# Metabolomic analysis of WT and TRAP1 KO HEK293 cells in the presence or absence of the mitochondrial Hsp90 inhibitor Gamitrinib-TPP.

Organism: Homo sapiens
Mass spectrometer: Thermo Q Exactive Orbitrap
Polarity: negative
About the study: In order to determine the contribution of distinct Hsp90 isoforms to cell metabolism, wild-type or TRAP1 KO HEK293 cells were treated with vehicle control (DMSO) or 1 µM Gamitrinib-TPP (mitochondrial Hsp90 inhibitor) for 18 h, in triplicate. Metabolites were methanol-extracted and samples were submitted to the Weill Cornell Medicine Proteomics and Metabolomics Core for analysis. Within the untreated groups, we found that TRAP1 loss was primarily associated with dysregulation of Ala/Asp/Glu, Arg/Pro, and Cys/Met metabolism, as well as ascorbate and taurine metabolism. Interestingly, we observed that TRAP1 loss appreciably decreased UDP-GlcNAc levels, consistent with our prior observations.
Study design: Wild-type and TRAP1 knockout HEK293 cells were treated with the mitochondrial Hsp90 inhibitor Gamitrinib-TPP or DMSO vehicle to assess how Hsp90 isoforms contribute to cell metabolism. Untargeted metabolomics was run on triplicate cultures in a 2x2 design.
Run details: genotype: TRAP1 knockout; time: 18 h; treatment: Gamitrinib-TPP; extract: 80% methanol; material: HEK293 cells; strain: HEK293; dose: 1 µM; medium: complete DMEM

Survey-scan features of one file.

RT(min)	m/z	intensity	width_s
0.20	89.025	2.2e6	19
0.42	141.017	4.6e6	15
0.73	89.025	2.1e6	49
0.88	141.017	5.1e6	32
1.44	141.017	6.6e6	52
1.44	232.925	5.3e5	5
1.51	89.025	2.1e6	17
1.93	114.020	6.6e5	226
1.97	141.017	6.9e6	17
1.99	89.025	2.1e6	16
2.04	417.323	4.3e6	11
2.04	265.148	4.7e5	11
2.06	389.291	1.9e6	11
2.08	473.218	6.2e5	11
2.12	144.965	1.3e6	4
2.16	255.233	2.9e6	18
2.16	144.965	1.9e6	6
2.27	166.994	1.1e6	43
2.29	257.176	9.7e5	12
2.33	199.171	6.6e5	13
2.38	141.017	6.4e6	17
2.46	155.002	1.9e6	87
2.49	171.139	1.0e6	11
2.58	157.123	9.7e5	7
2.80	143.108	1.7e6	28
2.80	166.994	1.1e6	41
3.11	141.017	6.8e6	44
3.18	112.986	3.3e7	18
3.18	141.017	7.3e6	5
3.18	129.056	6.6e6	37
3.18	166.994	1.1e6	45
3.26	141.017	7.1e6	19
3.33	89.024	2.0e6	17
3.37	89.025	1.9e6	9
3.37	127.015	7.0e5	193
3.42	156.991	5.3e5	21
3.64	89.025	2.0e6	24
3.95	141.017	6.9e6	23
4.07	89.025	1.9e6	16
4.18	85.004	4.3e5	228
